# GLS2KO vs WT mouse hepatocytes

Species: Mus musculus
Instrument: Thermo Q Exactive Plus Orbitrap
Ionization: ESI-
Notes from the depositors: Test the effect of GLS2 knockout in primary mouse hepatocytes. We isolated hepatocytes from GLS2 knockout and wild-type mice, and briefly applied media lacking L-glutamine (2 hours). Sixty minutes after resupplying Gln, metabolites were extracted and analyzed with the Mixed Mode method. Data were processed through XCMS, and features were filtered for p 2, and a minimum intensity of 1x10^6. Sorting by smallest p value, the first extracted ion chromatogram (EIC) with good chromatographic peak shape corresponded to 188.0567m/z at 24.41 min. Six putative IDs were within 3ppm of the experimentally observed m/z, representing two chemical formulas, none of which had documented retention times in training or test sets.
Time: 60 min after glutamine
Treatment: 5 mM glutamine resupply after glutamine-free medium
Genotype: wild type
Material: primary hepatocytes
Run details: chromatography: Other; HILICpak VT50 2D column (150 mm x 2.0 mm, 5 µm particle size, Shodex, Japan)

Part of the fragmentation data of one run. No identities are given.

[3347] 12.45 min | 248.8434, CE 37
Peak m/z	relative abundance
98.9490	100
248.8435	17
126.9049	10
112.9858	4

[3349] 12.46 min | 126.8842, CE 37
Peak m/z	relative abundance
126.9051	100
127.0517	1

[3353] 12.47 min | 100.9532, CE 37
Peak m/z	relative abundance
84.9513	100

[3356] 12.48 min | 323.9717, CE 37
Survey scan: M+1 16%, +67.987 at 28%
Peak m/z	relative abundance
126.9053	100
251.9519	9
204.9730	2
237.0957	2
137.0581	2
56.0184	2
142.1061	2

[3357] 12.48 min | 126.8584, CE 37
Peak m/z	relative abundance
126.9051	100
127.0487	1

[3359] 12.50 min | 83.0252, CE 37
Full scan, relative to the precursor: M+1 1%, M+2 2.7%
Peak m/z	relative abundance
83.0251	100
64.9268	5
58.0542	5

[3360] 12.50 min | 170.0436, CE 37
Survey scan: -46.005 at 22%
Peak m/z	relative abundance
102.0562	100
72.0355	13
115.0275	5
62.0593	5

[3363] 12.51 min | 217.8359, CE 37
Peak m/z	relative abundance
217.8362	100
126.9052	45
72.3433	6
109.6057	4
141.1717	4
109.7431	3
57.8247	3
75.4212	3
71.4113	3
60.7172	3
135.2963	3
73.4474	3

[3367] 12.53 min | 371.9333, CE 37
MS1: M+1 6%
Peak m/z	relative abundance
126.9049	100

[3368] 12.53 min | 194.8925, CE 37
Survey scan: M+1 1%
Peak m/z	relative abundance
126.9050	100
194.8925	3

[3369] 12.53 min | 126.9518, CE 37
Peak m/z	relative abundance
126.9051	100
127.0496	1

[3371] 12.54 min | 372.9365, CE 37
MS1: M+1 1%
Peak m/z	relative abundance
126.9051	100
71.2627	6
97.3826	1
160.6346	1
103.8100	1
84.9963	1
109.1819	1

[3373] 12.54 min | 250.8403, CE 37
Peak m/z	relative abundance
100.9460	100
250.8399	14
126.9051	12
72.8116	1
90.5588	1
59.8374	1

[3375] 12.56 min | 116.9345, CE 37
Peak m/z	relative abundance
116.9347	100
73.0295	41
90.0102	6
72.1043	5

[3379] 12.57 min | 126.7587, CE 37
Peak m/z	relative abundance
126.9051	100

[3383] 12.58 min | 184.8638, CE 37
Peak m/z	relative abundance
126.9050	100
184.8640	34
72.7298	3
92.8564	2
60.2409	2
103.8356	2
89.6856	2
130.7471	2
172.4116	2

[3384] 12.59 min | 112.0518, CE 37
Peak m/z	relative abundance
112.0519	100
72.1606	34
76.2774	20
83.2524	17
71.9594	16

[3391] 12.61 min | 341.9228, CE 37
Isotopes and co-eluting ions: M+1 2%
Peak m/z	relative abundance
126.9052	100
71.2543	11
188.1146	3
53.5118	2
59.3260	2
108.4105	2

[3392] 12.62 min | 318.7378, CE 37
Peak m/z	relative abundance
318.7379	100
126.9053	24
72.4199	5
77.4061	3
89.5247	3
72.4234	3
99.2251	3
145.5819	3
137.3643	3
216.4236	3
191.6791	3
70.2305	3

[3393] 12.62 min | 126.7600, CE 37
Peak m/z	relative abundance
126.9051	100
127.0497	1

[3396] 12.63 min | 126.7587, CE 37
Peak m/z	relative abundance
71.0667	100

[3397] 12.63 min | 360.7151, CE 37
Peak m/z	relative abundance
360.7157	100
126.9052	64
337.7505	4
175.1979	4

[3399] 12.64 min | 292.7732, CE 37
Peak m/z	relative abundance
126.9051	100
292.7733	26
71.6925	17
219.7883	4
219.3307	4
55.4190	3
121.6064	3
63.4559	3
56.3392	3

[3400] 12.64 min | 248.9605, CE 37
Peak m/z	relative abundance
98.9492	100
126.9051	8
112.9860	4

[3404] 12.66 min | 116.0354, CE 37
Peak m/z	relative abundance
89.0146	100
89.1094	64

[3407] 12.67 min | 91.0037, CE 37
Peak m/z	relative abundance
71.0816	100
71.0853	25
81.6958	17
88.8258	16
68.8407	16
61.7148	15
78.9522	14
55.4470	14
86.6865	14

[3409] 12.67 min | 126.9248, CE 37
Peak m/z	relative abundance
126.9052	100
127.0497	1

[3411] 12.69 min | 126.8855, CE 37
Peak m/z	relative abundance
126.9051	100

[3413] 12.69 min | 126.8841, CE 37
Peak m/z	relative abundance
126.9052	100

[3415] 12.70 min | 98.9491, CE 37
Peak m/z	relative abundance
98.9490	100
82.9542	4

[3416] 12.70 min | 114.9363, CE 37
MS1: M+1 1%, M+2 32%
Peak m/z	relative abundance
114.9364	100
73.0854	3
54.7872	2
54.8319	2

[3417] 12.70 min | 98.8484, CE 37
Peak m/z	relative abundance
82.9542	100

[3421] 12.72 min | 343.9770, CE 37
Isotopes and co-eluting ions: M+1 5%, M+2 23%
Peak m/z	relative abundance
98.9492	100
62.5758	6
183.3711	5
51.4858	5
64.1861	5

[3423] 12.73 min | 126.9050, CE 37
Peak m/z	relative abundance
126.9052	100

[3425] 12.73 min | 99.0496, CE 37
Peak m/z	relative abundance
82.9541	100

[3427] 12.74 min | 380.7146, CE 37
Peak m/z	relative abundance
126.9051	100
380.7148	14

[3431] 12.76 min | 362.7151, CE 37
Peak m/z	relative abundance
362.7148	100
126.9052	70
152.9879	5
123.9316	5

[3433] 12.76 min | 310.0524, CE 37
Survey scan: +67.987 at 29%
Peak m/z	relative abundance
174.0770	100
102.0562	59
126.9051	59
170.0440	36

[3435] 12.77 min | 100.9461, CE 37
Peak m/z	relative abundance
100.9462	100
84.9513	5

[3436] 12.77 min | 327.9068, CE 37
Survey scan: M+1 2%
Peak m/z	relative abundance
126.9052	100

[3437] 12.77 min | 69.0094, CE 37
Peak m/z	relative abundance
69.0094	100
63.0745	13
59.3098	13

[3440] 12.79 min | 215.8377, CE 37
Peak m/z	relative abundance
215.8378	100
126.9052	51
145.1595	2
95.0821	1

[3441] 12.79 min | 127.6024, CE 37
Peak m/z	relative abundance
125.7892	100
93.8587	96
80.6447	94
61.7020	91
55.8651	90

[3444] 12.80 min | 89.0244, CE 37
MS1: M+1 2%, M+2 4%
Peak m/z	relative abundance
89.0247	100
85.2726	25

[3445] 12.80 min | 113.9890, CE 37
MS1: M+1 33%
Peak m/z	relative abundance
80.2608	100
79.7199	98
51.1972	87
111.3160	86
61.4252	82
62.0074	77

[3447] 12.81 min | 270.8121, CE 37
Peak m/z	relative abundance
126.9052	100
270.8115	2

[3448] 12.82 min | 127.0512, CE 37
Peak m/z	relative abundance
126.9052	100
127.0514	1

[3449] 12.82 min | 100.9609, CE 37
Peak m/z	relative abundance
84.9512	100

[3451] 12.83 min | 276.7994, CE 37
Peak m/z	relative abundance
126.9052	100
276.7997	83

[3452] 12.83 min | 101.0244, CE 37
Peak m/z	relative abundance
84.9513	100

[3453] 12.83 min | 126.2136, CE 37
Peak m/z	relative abundance
126.2152	100
71.5136	24
66.5309	20
60.2110	19
59.3383	18
70.6572	17
70.3342	17
